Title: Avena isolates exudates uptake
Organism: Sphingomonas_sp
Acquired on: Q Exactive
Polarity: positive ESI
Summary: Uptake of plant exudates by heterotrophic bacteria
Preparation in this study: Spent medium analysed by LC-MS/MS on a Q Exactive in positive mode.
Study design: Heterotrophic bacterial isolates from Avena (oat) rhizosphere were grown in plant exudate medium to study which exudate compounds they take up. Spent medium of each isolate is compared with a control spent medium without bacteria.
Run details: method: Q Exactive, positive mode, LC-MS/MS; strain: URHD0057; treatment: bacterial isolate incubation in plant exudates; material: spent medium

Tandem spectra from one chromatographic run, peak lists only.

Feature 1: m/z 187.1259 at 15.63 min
high [50-100%]	88.022
mid [15-50%]	83.086; 187.127
low [0-15%]	85.996; 130.939

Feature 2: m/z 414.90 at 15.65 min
high [50-100%]	136.941
low [0-15%]	50.025; 70.074; 161.121; 176.875; 218.943; 234.918; 374.322

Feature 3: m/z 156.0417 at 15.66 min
high [50-100%]	156.042
mid [15-50%]	74.097
low [0-15%]	62.963; 70.010; 86.052; 130.063

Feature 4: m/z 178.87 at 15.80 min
high [50-100%]	178.874
mid [15-50%]	88.022
low [0-15%]	62.934; 62.939; 72.044

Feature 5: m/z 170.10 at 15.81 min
high [50-100%]	72.045; 89.072; 170.097
low [0-15%]	83.086; 125.827

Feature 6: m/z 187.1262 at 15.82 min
high [50-100%]	88.022
mid [15-50%]	187.127
low [0-15%]	71.086; 83.086; 105.049

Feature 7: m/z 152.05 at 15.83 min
high [50-100%]	152.048
mid [15-50%]	58.066; 59.074
low [0-15%]	114.965

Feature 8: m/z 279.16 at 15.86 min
high [50-100%]	149.024
low [0-15%]	57.071; 102.055

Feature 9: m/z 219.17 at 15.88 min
high [50-100%]	136.941
mid [15-50%]	87.991; 179.126

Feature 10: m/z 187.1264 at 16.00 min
high [50-100%]	88.022
mid [15-50%]	187.127
low [0-15%]	83.086; 104.993; 179.864

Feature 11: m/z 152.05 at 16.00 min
high [50-100%]	152.048
mid [15-50%]	58.066; 59.074
low [0-15%]	70.003; 78.054; 98.921

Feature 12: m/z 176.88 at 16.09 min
high [50-100%]	149.024
mid [15-50%]	88.022; 98.985
low [0-15%]	77.105; 125.023; 132.067; 157.010

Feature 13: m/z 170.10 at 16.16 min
high [50-100%]	72.045; 89.072; 170.097
low [0-15%]	83.086; 93.058

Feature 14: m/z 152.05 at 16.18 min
high [50-100%]	152.048
mid [15-50%]	58.066; 59.074

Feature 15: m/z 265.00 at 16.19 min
high [50-100%]	241.988
mid [15-50%]	223.977; 256.004
low [0-15%]	66.998; 118.090

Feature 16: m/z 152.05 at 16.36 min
high [50-100%]	152.048
mid [15-50%]	58.066; 59.074
low [0-15%]	70.018; 94.041

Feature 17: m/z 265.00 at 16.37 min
high [50-100%]	241.988; 265.004
mid [15-50%]	223.978; 256.003
low [0-15%]	51.955; 75.875; 206.092; 260.949

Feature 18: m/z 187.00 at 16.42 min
high [50-100%]	88.022; 104.993
mid [15-50%]	83.086
low [0-15%]	59.991; 71.006; 83.936; 130.939; 163.019

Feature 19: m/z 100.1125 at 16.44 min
high [50-100%]	59.061; 83.086
mid [15-50%]	55.055
low [0-15%]	60.046; 100.113

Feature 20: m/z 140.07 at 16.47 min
high [50-100%]	74.097; 98.976; 140.069
mid [15-50%]	116.987; 134.997
low [0-15%]	50.042; 56.966; 73.883; 114.090

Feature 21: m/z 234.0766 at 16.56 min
high [50-100%]	128.954; 144.993
mid [15-50%]	112.074; 234.078

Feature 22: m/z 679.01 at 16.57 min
high [50-100%]	104.993; 186.996; 268.999
low [0-15%]	70.083; 128.954; 351.002; 353.053; 401.455; 429.428; 433.003; 515.006

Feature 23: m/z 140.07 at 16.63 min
high [50-100%]	74.097; 140.069
mid [15-50%]	98.976; 116.986; 134.997
low [0-15%]	55.947; 66.948; 66.980; 114.090

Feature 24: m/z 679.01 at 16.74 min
high [50-100%]	104.993; 186.996; 268.999
low [0-15%]	351.003; 433.006; 515.011

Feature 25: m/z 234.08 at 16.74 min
high [50-100%]	144.993; 234.077
mid [15-50%]	112.074; 128.954
low [0-15%]	216.810

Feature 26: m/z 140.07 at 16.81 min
high [50-100%]	74.097; 140.069
mid [15-50%]	98.976; 116.987; 134.997
low [0-15%]	114.089; 136.967

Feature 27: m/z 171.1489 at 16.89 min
high [50-100%]	72.045; 89.072; 171.150
low [0-15%]	83.086; 83.954

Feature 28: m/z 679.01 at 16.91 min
high [50-100%]	186.995; 268.999
mid [15-50%]	104.993
low [0-15%]	122.863; 128.954; 302.278; 305.731; 326.848; 517.747; 532.833

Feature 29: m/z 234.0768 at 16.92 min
high [50-100%]	128.954; 144.994
mid [15-50%]	112.074; 234.078
low [0-15%]	55.035; 143.843

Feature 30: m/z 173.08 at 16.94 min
high [50-100%]	173.079
low [0-15%]	52.916; 62.077; 70.004; 72.082; 87.863; 109.880; 130.040

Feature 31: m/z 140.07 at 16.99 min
high [50-100%]	74.097; 140.069
mid [15-50%]	98.976; 116.986; 134.997
low [0-15%]	56.966; 65.002; 80.086; 114.089

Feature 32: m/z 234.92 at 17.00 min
high [50-100%]	128.954
low [0-15%]	57.071; 112.074; 129.004; 144.993

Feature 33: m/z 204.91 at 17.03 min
high [50-100%]	164.921
mid [15-50%]	149.024
low [0-15%]	57.071; 62.983; 116.054; 138.949; 204.914

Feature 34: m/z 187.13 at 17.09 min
high [50-100%]	104.993
mid [15-50%]	88.022; 187.127
low [0-15%]	83.086

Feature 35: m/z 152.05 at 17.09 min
high [50-100%]	152.048
mid [15-50%]	58.066; 59.074
low [0-15%]	107.086

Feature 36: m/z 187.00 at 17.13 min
high [50-100%]	88.022; 104.993
mid [15-50%]	83.086
low [0-15%]	93.981; 163.019

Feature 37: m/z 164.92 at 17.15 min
high [50-100%]	164.920
mid [15-50%]	119.019; 142.035
low [0-15%]	58.056; 160.048; 162.000

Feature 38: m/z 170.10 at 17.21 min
high [50-100%]	72.045; 89.072; 170.097
low [0-15%]	110.972; 114.962

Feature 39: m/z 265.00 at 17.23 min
high [50-100%]	241.988
mid [15-50%]	223.978; 256.003
low [0-15%]	85.949; 94.951; 102.067

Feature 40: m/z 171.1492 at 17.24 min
high [50-100%]	72.045; 89.072; 171.150
low [0-15%]	83.086; 129.972
